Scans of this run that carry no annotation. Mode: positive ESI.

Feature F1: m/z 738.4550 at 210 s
738.4478 : 999, 732.9000 : 116, 729.9354 : 231, 481.2606 : 138, 437.2386 : 157, 283.1744 : 124, 199.0974 : 135, 181.0494 : 107,
133.0851 : 366, 113.0586 : 110

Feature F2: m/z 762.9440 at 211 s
762.9379 : 999, 760.9632 : 766, 760.4604 : 627, 754.4296 : 85, 752.9454 : 99, 751.9457 : 113, 525.2860 : 173, 181.0465 : 88,
177.1113 : 109, 133.0835 : 183

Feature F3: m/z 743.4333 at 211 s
741.9304 : 439, 741.4282 : 999, 740.9214 : 875, 740.3942 : 247, 739.4494 : 105, 732.9179 : 82, 525.2906 : 102, 419.2158 : 86,
393.2094 : 86, 133.0855 : 139

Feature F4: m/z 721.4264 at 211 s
719.9079 : 395, 719.4172 : 586, 718.9120 : 999, 710.3947 : 143, 570.3196 : 137, 481.2560 : 149, 393.2086 : 134, 349.1853 : 131,
133.0843 : 327, 91.0473 : 143

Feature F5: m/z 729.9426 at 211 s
729.9333 : 999, 727.4005 : 103, 437.2318 : 78, 337.1110 : 109, 313.0934 : 82, 311.1768 : 67, 261.1275 : 80, 177.1093 : 86,
133.0846 : 115, 113.0571 : 80

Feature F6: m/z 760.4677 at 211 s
760.4603 : 999, 437.2342 : 208, 394.2133 : 110, 343.0988 : 226, 181.0456 : 113, 177.1094 : 159, 155.0661 : 128, 134.0882 : 113,
133.0844 : 394, 99.0441 : 110

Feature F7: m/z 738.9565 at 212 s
738.9492 : 999, 732.4149 : 137, 730.4344 : 179, 729.9384 : 148, 481.2629 : 103, 437.2314 : 74, 394.2081 : 71, 393.2158 : 85,
177.1123 : 68, 133.0843 : 146

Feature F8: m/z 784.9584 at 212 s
784.9518 : 999, 783.2496 : 118, 782.9762 : 400, 782.4691 : 424, 774.4651 : 108, 569.3185 : 102, 525.2886 : 92, 365.1320 : 132,
133.0837 : 228, 113.0613 : 94

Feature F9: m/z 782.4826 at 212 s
782.4730 : 999, 773.9520 : 184, 569.3129 : 114, 437.2375 : 106, 366.1377 : 161, 365.1964 : 117, 349.1818 : 192, 239.1563 : 109,
177.1113 : 125, 133.0849 : 214

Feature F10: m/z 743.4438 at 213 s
741.9371 : 515, 741.4243 : 784, 740.9185 : 999, 503.3051 : 292, 401.1567 : 261, 393.2180 : 269, 283.1819 : 261, 195.1204 : 315,
177.1069 : 300, 133.0858 : 638

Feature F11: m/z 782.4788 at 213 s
782.4738 : 999, 774.4604 : 156, 773.9478 : 192, 401.1651 : 197, 375.1993 : 142, 365.1329 : 403, 181.0447 : 211, 177.1114 : 174,
133.0863 : 394, 109.0645 : 188

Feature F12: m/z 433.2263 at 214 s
361.1737 : 342, 350.1860 : 145, 349.1768 : 229, 308.1680 : 184, 307.1684 : 999, 267.1423 : 151, 245.1383 : 216, 213.0928 : 142,
131.0484 : 229, 107.0483 : 474

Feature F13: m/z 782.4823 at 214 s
782.4728 : 999, 774.4603 : 238, 525.2798 : 133, 419.2260 : 114, 419.1718 : 121, 393.2092 : 118, 365.1342 : 340, 177.1100 : 139,
137.0615 : 114, 133.0845 : 486

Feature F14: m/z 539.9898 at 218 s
538.3174 : 712, 531.3245 : 494, 530.9782 : 654, 518.9941 : 608, 509.9993 : 482, 353.2144 : 528, 327.1967 : 540, 287.1446 : 517,
177.1101 : 999, 133.0866 : 735

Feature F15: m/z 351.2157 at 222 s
351.2119 : 999, 349.1986 : 225, 349.1591 : 70, 336.1405 : 51, 319.0883 : 45, 263.0991 : 52, 251.0787 : 47, 236.0108 : 51,
191.1005 : 78, 165.0923 : 47

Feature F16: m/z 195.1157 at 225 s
195.1137 : 999, 177.1001 : 134, 173.0802 : 79, 166.1055 : 70, 165.0642 : 73, 161.0632 : 91, 135.1160 : 76, 135.0552 : 73,
109.1004 : 73, 105.0710 : 104

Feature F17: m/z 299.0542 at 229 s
299.0513 : 999, 297.0540 : 993, 258.2507 : 81, 257.2465 : 228, 257.0042 : 112, 202.9823 : 117, 200.9844 : 157, 160.9723 : 232,
158.9748 : 220, 109.0747 : 72

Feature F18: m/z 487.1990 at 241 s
326.1451 : 246, 325.1435 : 999, 261.1105 : 220, 256.1096 : 102, 221.1386 : 102, 163.0372 : 121, 133.0644 : 182, 108.0840 : 98,
107.0481 : 182, 103.0510 : 189

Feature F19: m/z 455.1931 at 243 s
455.1875 : 999, 453.2073 : 255, 452.2667 : 48, 422.2263 : 38, 261.1119 : 57, 209.0750 : 48, 184.0674 : 38, 147.0793 : 42,
142.9399 : 52, 131.0425 : 37

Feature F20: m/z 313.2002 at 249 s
313.1974 : 999, 278.2112 : 116, 277.2127 : 186, 165.0923 : 116, 161.1288 : 136, 155.0719 : 116, 151.1066 : 120, 149.0596 : 133,
139.1117 : 159, 105.0343 : 202

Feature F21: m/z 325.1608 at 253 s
323.1797 : 72, 303.2865 : 200, 286.2805 : 179, 285.2776 : 999, 267.2697 : 213, 265.0733 : 83, 167.0780 : 72, 153.0902 : 69,
126.0967 : 72, 125.0963 : 67

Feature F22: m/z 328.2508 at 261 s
328.2496 : 165, 303.2888 : 197, 293.1717 : 77, 286.2799 : 235, 285.2771 : 999, 269.1722 : 103, 268.2732 : 113, 267.2667 : 173,
167.1409 : 85, 125.0991 : 75

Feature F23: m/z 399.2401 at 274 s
383.2405 : 659, 312.0565 : 701, 308.0655 : 638, 296.0753 : 680, 274.0823 : 638, 269.0434 : 808, 253.0452 : 850, 240.2353 : 850,
227.1254 : 999, 165.0503 : 765

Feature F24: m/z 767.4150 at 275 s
765.5602 : 72, 367.2709 : 84, 366.2796 : 272, 365.2749 : 999, 343.2949 : 209, 307.2692 : 232, 262.2110 : 146, 241.2349 : 72,
240.2300 : 450, 126.0507 : 78

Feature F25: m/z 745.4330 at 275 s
741.0744 : 86, 533.4189 : 117, 471.2817 : 82, 365.2769 : 235, 344.2916 : 114, 343.2929 : 476, 262.2115 : 130, 241.2316 : 209,
240.2308 : 999, 207.7833 : 82

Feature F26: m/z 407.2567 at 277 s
407.2518 : 999, 405.2248 : 62, 405.1465 : 130, 389.2463 : 44, 387.2130 : 44, 359.2556 : 44, 241.0686 : 81, 203.0588 : 42,
139.0475 : 93, 138.0618 : 44

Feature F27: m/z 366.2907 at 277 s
364.2931 : 999, 364.2591 : 482, 349.2067 : 952, 307.2729 : 576, 262.2100 : 435, 165.0632 : 376, 157.1209 : 917, 121.0385 : 623,
95.0876 : 482, 93.0463 : 505

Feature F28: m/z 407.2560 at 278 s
407.2533 : 999, 405.2634 : 106, 405.1409 : 106, 404.1389 : 80, 327.2153 : 51, 261.2223 : 55, 140.0520 : 49, 139.0504 : 145,
121.0378 : 131, 93.0427 : 80

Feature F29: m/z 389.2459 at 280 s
389.2410 : 999, 387.1816 : 105, 386.3663 : 79, 325.2474 : 79, 244.0498 : 97, 209.1008 : 76, 193.1535 : 76, 189.1137 : 79,
149.0219 : 144, 139.0490 : 144

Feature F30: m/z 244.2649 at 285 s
244.2617 : 999, 207.1389 : 143, 201.1848 : 82, 201.0607 : 82, 183.0975 : 82, 178.9939 : 82, 177.0363 : 95, 158.9681 : 95,
148.1250 : 85, 99.0421 : 85

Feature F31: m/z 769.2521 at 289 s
456.1365 : 186, 455.1307 : 427, 425.0785 : 158, 341.1945 : 130, 338.1082 : 218, 337.2277 : 141, 337.1041 : 547, 336.2228 : 226,
335.2166 : 999, 333.1881 : 73

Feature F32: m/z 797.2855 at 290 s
795.4566 : 142, 456.1276 : 173, 455.1296 : 391, 425.0824 : 255, 366.1370 : 325, 365.1833 : 98, 365.1344 : 999, 362.2350 : 117,
354.1153 : 88, 259.0643 : 95

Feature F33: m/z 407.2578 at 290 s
407.2530 : 999, 390.2434 : 73, 389.2466 : 234, 366.2305 : 68, 319.2588 : 68, 237.0749 : 65, 205.1247 : 70, 153.0852 : 68,
139.0524 : 82, 121.0386 : 132

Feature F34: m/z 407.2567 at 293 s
407.2509 : 999, 405.2899 : 59, 390.2447 : 66, 389.2426 : 186, 294.6949 : 75, 270.1825 : 61, 248.2386 : 68, 149.1381 : 59,
121.0388 : 136, 107.0837 : 57

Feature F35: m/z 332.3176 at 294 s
332.3146 : 999, 316.2849 : 178, 273.1187 : 111, 267.1488 : 115, 266.2170 : 118, 176.9888 : 174, 174.9913 : 126, 149.0592 : 259,
105.0290 : 126, 98.9820 : 389

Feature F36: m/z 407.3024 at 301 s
393.1944 : 411, 390.2412 : 676, 389.2409 : 999, 386.2318 : 441, 235.1656 : 455, 212.1536 : 367, 180.1343 : 382, 157.1206 : 749,
143.1040 : 353, 121.0387 : 367

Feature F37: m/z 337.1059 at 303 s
337.1037 : 999, 335.2148 : 224, 322.2390 : 86, 273.1845 : 89, 199.0249 : 75, 183.1433 : 82, 169.9634 : 75, 159.0584 : 75,
148.0743 : 78, 128.0757 : 78

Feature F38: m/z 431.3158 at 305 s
429.2766 : 110, 376.0163 : 83, 372.2438 : 69, 363.2007 : 80, 312.2520 : 77, 298.2716 : 152, 298.0736 : 75, 284.1688 : 77,
255.2510 : 347, 254.2462 : 999

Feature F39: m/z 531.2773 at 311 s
531.2752 : 263, 529.3047 : 145, 390.7892 : 107, 263.1273 : 267, 235.1502 : 133, 135.0780 : 149, 133.0653 : 175, 121.0972 : 99,
120.0876 : 160, 119.0838 : 999

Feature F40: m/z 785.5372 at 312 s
373.3277 : 36, 372.3282 : 239, 371.3259 : 999, 270.2684 : 37, 269.2664 : 205, 268.2623 : 904

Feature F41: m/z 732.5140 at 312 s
437.1973 : 155, 319.3050 : 285, 318.2991 : 999, 317.3229 : 285, 316.3179 : 671, 300.2901 : 142, 282.2758 : 127, 270.2798 : 198,
269.2652 : 130, 177.0534 : 328

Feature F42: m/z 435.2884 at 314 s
435.2835 : 999, 417.2746 : 205, 415.2116 : 41, 299.1936 : 41, 271.1445 : 41, 265.0667 : 39, 193.1508 : 42, 165.9748 : 37,
121.0374 : 157, 119.0847 : 83

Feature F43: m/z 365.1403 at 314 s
365.1366 : 999, 363.2194 : 175, 355.1674 : 80, 281.1281 : 80, 275.1883 : 80, 211.0575 : 87, 207.1075 : 84, 141.0682 : 80,
127.0719 : 77, 123.0699 : 84

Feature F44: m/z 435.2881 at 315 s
435.2816 : 999, 433.2556 : 29, 433.1627 : 55, 418.2780 : 44, 417.2740 : 110, 224.1539 : 31, 222.1196 : 30, 139.0531 : 49,
121.0390 : 125, 97.0636 : 39

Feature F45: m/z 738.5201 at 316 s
346.3303 : 92, 345.3168 : 481, 344.3130 : 999, 326.3040 : 211, 309.2971 : 133, 308.2950 : 233, 306.2814 : 96, 278.2881 : 122,
177.1157 : 159, 149.0936 : 89

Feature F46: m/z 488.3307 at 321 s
386.8882 : 479, 369.3497 : 839, 332.2297 : 459, 283.1718 : 459, 282.2782 : 999, 224.1271 : 459, 161.0984 : 500, 159.1135 : 459,
119.0515 : 579, 105.0709 : 500

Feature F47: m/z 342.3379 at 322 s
342.3344 : 999, 307.1848 : 49, 240.2343 : 56, 171.0989 : 41, 163.1090 : 52, 163.0728 : 131, 155.1054 : 52, 149.0590 : 72,
106.0350 : 47, 105.0312 : 125

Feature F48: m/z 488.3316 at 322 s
488.3254 : 999, 485.3045 : 126, 447.2808 : 100, 445.2774 : 153, 378.3444 : 107, 335.0927 : 134, 334.0961 : 551, 328.6518 : 107,
225.1462 : 92, 160.9900 : 92

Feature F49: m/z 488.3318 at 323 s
488.3255 : 96, 335.0988 : 96, 334.0944 : 999, 215.0218 : 46, 197.0120 : 117, 179.0009 : 81, 160.9881 : 129, 149.0584 : 126,
105.0320 : 167

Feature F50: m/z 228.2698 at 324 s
228.2675 : 999, 209.1509 : 141, 208.0585 : 63, 201.0327 : 84, 193.0873 : 63, 192.1436 : 66, 163.9390 : 72, 161.9727 : 72,
151.0372 : 427, 105.0341 : 229

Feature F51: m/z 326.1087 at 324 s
326.1064 : 194, 311.2260 : 99, 309.2402 : 122, 309.2050 : 135, 303.2819 : 191, 286.2847 : 223, 285.2783 : 999, 267.2655 : 283,
217.1923 : 122, 149.1310 : 112

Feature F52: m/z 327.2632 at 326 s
327.2628 : 632, 303.2852 : 81, 286.2780 : 86, 285.2754 : 513, 268.2652 : 86, 267.2668 : 96, 227.2205 : 94, 226.2151 : 999,
217.1899 : 122, 107.0846 : 78

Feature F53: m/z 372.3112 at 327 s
372.3084 : 999, 308.1178 : 73, 268.2606 : 120, 255.0447 : 70, 171.1005 : 67, 161.1287 : 64, 149.0575 : 111, 137.0964 : 70,
115.0743 : 62, 105.0302 : 100

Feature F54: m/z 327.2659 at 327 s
303.2871 : 158, 300.2713 : 113, 299.2683 : 160, 286.2821 : 85, 285.2782 : 589, 267.2689 : 98, 227.2175 : 193, 226.2153 : 999,
177.1686 : 76, 128.0679 : 67

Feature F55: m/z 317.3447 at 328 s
294.1049 : 78, 275.1628 : 94, 263.2279 : 107, 257.2178 : 91, 245.2232 : 178, 150.0617 : 224, 149.0584 : 999, 106.0351 : 71,
105.0668 : 71, 105.0324 : 428

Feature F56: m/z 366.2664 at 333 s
359.1425 : 310, 348.2538 : 999, 341.1288 : 568, 305.1118 : 310, 287.2748 : 233, 230.1888 : 224, 203.1750 : 353, 141.0894 : 344,
114.0536 : 241, 105.0689 : 215

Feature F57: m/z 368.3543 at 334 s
368.3503 : 999, 366.3496 : 44, 366.2625 : 118, 366.1385 : 71, 353.3187 : 43, 348.2472 : 43, 268.2620 : 70, 211.1296 : 45,
133.0895 : 29, 128.0599 : 32

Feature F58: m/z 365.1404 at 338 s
365.1358 : 373, 363.3106 : 54, 363.1548 : 999, 349.2685 : 57, 336.8555 : 34, 311.2564 : 39, 265.2416 : 33, 244.1028 : 36,
209.1038 : 33, 174.9738 : 33

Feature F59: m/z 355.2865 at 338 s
337.2715 : 80, 311.1635 : 101, 303.2308 : 60, 263.2334 : 60, 245.2266 : 80, 191.1053 : 999, 161.0943 : 190, 135.0788 : 103,
119.0847 : 64, 107.0495 : 65

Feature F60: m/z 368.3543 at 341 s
368.3511 : 999, 366.1439 : 134, 351.2493 : 61, 348.2583 : 55, 282.2789 : 70, 212.0087 : 55, 136.0879 : 46, 125.1295 : 46,
110.0647 : 50, 88.0720 : 55

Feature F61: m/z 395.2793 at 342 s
395.2746 : 999, 359.2820 : 54, 209.1640 : 40, 177.0922 : 36, 164.0797 : 37, 133.0941 : 36, 111.1185 : 42, 111.0452 : 45,
109.0991 : 64, 93.0648 : 42

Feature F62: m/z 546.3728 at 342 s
546.3690 : 999, 543.3268 : 139, 503.3193 : 247, 487.3208 : 73, 469.9836 : 76, 403.2556 : 73, 389.2633 : 79, 317.2016 : 70,
303.1476 : 73, 209.1142 : 70

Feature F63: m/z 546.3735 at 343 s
546.3658 : 999, 544.0816 : 90, 540.6662 : 108, 527.0096 : 90, 526.5214 : 93, 510.2710 : 90, 503.3179 : 342, 227.2035 : 86,
175.1052 : 90, 133.0907 : 97

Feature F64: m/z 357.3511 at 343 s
357.3460 : 596, 355.2849 : 61, 354.3640 : 52, 338.2744 : 52, 297.2961 : 294, 296.2929 : 999, 163.0737 : 150, 109.0596 : 62,
106.0522 : 54, 105.0308 : 61

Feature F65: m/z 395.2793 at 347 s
395.2758 : 171, 296.2931 : 999

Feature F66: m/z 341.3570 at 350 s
339.1471 : 194, 327.0788 : 358, 326.2629 : 186, 297.2932 : 373, 296.2951 : 887, 173.0592 : 157, 163.0732 : 999, 145.1063 : 179,
138.9697 : 172, 106.0445 : 186

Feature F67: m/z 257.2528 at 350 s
255.2305 : 661, 237.2232 : 847, 221.1872 : 694, 219.2049 : 999, 215.2021 : 440, 195.1759 : 610, 194.1052 : 474, 163.0803 : 423,
153.1281 : 474, 103.0731 : 745

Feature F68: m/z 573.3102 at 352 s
555.2900 : 245, 538.3411 : 107, 537.2808 : 145, 515.3453 : 103, 393.2485 : 172, 315.2774 : 161, 314.2805 : 111, 313.2736 : 999,
227.2049 : 130, 125.0940 : 103

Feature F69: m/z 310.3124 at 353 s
310.3096 : 999, 293.2112 : 73, 241.2379 : 59, 239.1027 : 57, 230.0955 : 62, 209.1152 : 62, 207.1448 : 65, 183.1703 : 57,
151.0957 : 105, 151.0772 : 59

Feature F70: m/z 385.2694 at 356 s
298.1078 : 104, 263.1636 : 104, 226.1676 : 108, 209.1439 : 108, 196.0931 : 999, 163.0702 : 99, 161.1035 : 104, 138.0869 : 229,
135.0786 : 99, 105.0294 : 99

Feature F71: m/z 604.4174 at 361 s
604.4094 : 999, 601.3868 : 123, 585.3752 : 84, 562.3593 : 239, 561.3578 : 447, 459.2615 : 91, 452.6938 : 99, 337.1025 : 123,
255.2226 : 88, 209.1281 : 91

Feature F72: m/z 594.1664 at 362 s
581.4243 : 187, 578.1346 : 397, 577.1337 : 999, 386.0899 : 148, 385.0869 : 299, 215.1635 : 152, 193.0473 : 260, 192.0747 : 136,
157.1198 : 400, 149.0247 : 276

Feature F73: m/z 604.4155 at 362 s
604.4084 : 999, 601.4780 : 142, 601.4114 : 134, 601.3641 : 121, 563.3831 : 130, 562.3671 : 255, 561.3615 : 276, 365.1319 : 414,
331.2063 : 184, 124.0820 : 117

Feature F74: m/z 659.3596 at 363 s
489.7552 : 77, 414.0909 : 69, 366.1360 : 315, 365.1348 : 999, 317.2107 : 97, 287.1771 : 75, 185.1316 : 66, 163.0737 : 69,
133.0827 : 66, 105.0301 : 105

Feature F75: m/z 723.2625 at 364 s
721.4681 : 184, 383.1087 : 215, 382.1112 : 211, 381.1093 : 999, 379.1472 : 88, 366.1402 : 45, 365.1370 : 60, 231.1913 : 46,
135.0832 : 57, 99.0421 : 41

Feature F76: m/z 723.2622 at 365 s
721.4686 : 102, 383.1075 : 121, 382.1122 : 271, 381.1078 : 999, 379.1491 : 57, 366.1328 : 48, 365.1269 : 55, 183.1324 : 43,
177.1119 : 53, 106.0534 : 41

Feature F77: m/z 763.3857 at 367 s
423.2336 : 51, 422.2345 : 240, 421.2309 : 999, 418.0869 : 38, 366.1425 : 51, 365.1377 : 122, 321.1373 : 39, 221.0520 : 52,
203.0435 : 31, 146.9815 : 30

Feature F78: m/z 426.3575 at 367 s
426.3562 : 999, 423.2420 : 94, 323.3104 : 137, 322.3075 : 172, 265.0504 : 102, 189.1240 : 86, 142.0925 : 98, 136.0856 : 94,
112.9873 : 82, 97.1008 : 98

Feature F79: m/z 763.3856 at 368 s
423.2358 : 48, 422.2347 : 257, 421.2322 : 999, 366.1399 : 42, 365.1337 : 125, 321.1414 : 43, 146.9802 : 43

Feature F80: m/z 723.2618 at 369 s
720.4048 : 79, 528.1238 : 69, 383.1101 : 220, 382.1130 : 187, 381.1075 : 999, 366.1364 : 227, 365.1357 : 542, 355.2204 : 59,
319.1840 : 64, 275.2615 : 86

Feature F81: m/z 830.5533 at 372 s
830.5469 : 999, 822.5255 : 49, 814.5366 : 115, 813.5137 : 160, 233.1709 : 68, 228.2025 : 160, 227.1989 : 814, 177.1104 : 64,
175.1326 : 74, 173.1549 : 66

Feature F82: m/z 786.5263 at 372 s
786.5198 : 788, 770.4933 : 152, 769.4982 : 120, 625.3441 : 53, 419.2410 : 57, 337.1253 : 57, 309.2786 : 51, 228.2021 : 215,
227.1991 : 999, 111.0431 : 51

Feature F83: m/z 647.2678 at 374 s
645.3787 : 75, 644.4878 : 106, 639.3976 : 63, 375.2222 : 68, 337.1006 : 302, 336.1279 : 179, 335.1239 : 999, 153.0704 : 60,
149.0589 : 91, 93.0666 : 58

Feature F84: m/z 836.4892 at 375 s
834.5758 : 441, 761.4797 : 109, 443.2015 : 363, 422.2257 : 254, 421.2208 : 984, 342.2666 : 301, 341.2654 : 999, 284.3260 : 205,
228.2049 : 101, 227.1973 : 377

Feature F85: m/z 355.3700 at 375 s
355.3663 : 999, 353.3508 : 155, 324.3234 : 256, 324.2442 : 48, 309.3180 : 48, 308.1308 : 63, 236.1512 : 46, 210.1024 : 46,
113.0550 : 55, 111.0389 : 48

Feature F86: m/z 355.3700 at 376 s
355.3658 : 999, 353.3515 : 156, 338.3392 : 86, 331.1317 : 70, 325.3283 : 101, 324.3245 : 196, 309.3184 : 77, 223.2184 : 80,
133.0987 : 70, 99.0520 : 70

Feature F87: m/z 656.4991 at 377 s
656.4930 : 999, 642.4513 : 101, 640.4781 : 141, 639.4639 : 262, 273.2044 : 207, 228.2001 : 109, 227.1996 : 485, 215.1617 : 129,
175.1355 : 99, 157.1221 : 401

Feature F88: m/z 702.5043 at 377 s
702.4966 : 560, 686.4821 : 100, 685.4695 : 104, 337.1947 : 118, 319.2018 : 114, 255.2305 : 121, 228.2068 : 118, 227.1996 : 999,
227.1344 : 90, 108.0880 : 90

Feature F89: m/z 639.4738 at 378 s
639.4654 : 79, 365.1333 : 133, 331.2491 : 74, 312.2174 : 88, 233.1737 : 143, 227.1990 : 112, 216.1658 : 74, 215.1629 : 507,
158.1260 : 131, 157.1220 : 999

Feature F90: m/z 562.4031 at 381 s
562.3995 : 999, 559.3217 : 68, 389.2557 : 57, 342.1928 : 64, 341.9942 : 57, 294.2347 : 59, 272.1930 : 73, 173.0932 : 71,
115.1105 : 55, 114.0613 : 55

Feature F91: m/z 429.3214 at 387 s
429.3161 : 999, 427.3871 : 36, 427.2751 : 40, 413.2944 : 56, 325.3281 : 57, 324.3242 : 250, 240.2250 : 29, 197.0943 : 27,
173.1351 : 25, 157.0986 : 30

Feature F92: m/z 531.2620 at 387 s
531.2556 : 999, 529.3449 : 105, 452.3916 : 95, 451.3044 : 62, 403.2330 : 112, 291.2268 : 73, 265.1638 : 77, 243.1159 : 93,
142.9355 : 71, 133.0858 : 66

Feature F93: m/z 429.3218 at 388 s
429.3168 : 999, 413.3108 : 25, 325.3308 : 54, 324.3244 : 122, 297.1510 : 24, 289.2125 : 26, 258.2458 : 21, 201.1568 : 21,
177.1088 : 21, 105.0698 : 21

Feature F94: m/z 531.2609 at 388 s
531.2556 : 999, 529.3504 : 168, 471.3067 : 84, 457.0020 : 91, 452.3935 : 151, 413.2587 : 75, 387.2506 : 68, 283.1698 : 82,
142.9375 : 84, 133.0820 : 88

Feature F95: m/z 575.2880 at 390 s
575.2823 : 999, 496.4177 : 31, 495.3250 : 19, 471.3249 : 22, 455.3334 : 45, 239.0835 : 33, 195.0615 : 26, 142.9368 : 34,
133.0836 : 21, 105.0343 : 19

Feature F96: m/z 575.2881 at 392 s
575.2838 : 999, 496.3960 : 33, 495.3889 : 178, 495.3236 : 23, 456.3378 : 24, 455.3369 : 34, 327.1998 : 37, 301.2713 : 33,
163.0748 : 36, 142.9377 : 23

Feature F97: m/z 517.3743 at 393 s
517.3703 : 999, 514.3476 : 66, 508.3312 : 47, 506.3715 : 47, 475.2220 : 30, 350.1830 : 31, 343.1497 : 29, 320.7632 : 35,
298.6814 : 34, 133.0796 : 30

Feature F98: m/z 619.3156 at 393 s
619.3089 : 999, 539.4175 : 62, 515.3578 : 19, 500.3655 : 38, 499.3604 : 120, 265.1014 : 21, 239.0839 : 22, 195.0592 : 16,
142.9381 : 25, 133.0853 : 18

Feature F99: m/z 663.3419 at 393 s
663.3349 : 999, 563.4003 : 48, 562.3998 : 47, 561.3970 : 26, 545.3868 : 27, 544.3908 : 85, 543.3854 : 289, 499.3653 : 25,
265.1014 : 27, 239.0862 : 37

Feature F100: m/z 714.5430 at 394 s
714.5334 : 999, 698.5111 : 178, 697.5065 : 179, 349.2610 : 78, 291.2122 : 84, 273.2041 : 139, 215.1631 : 200, 175.1347 : 78,
157.1208 : 440, 133.0855 : 89

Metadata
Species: Homo sapiens
Mass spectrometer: maXis
Material: skin swab
Project: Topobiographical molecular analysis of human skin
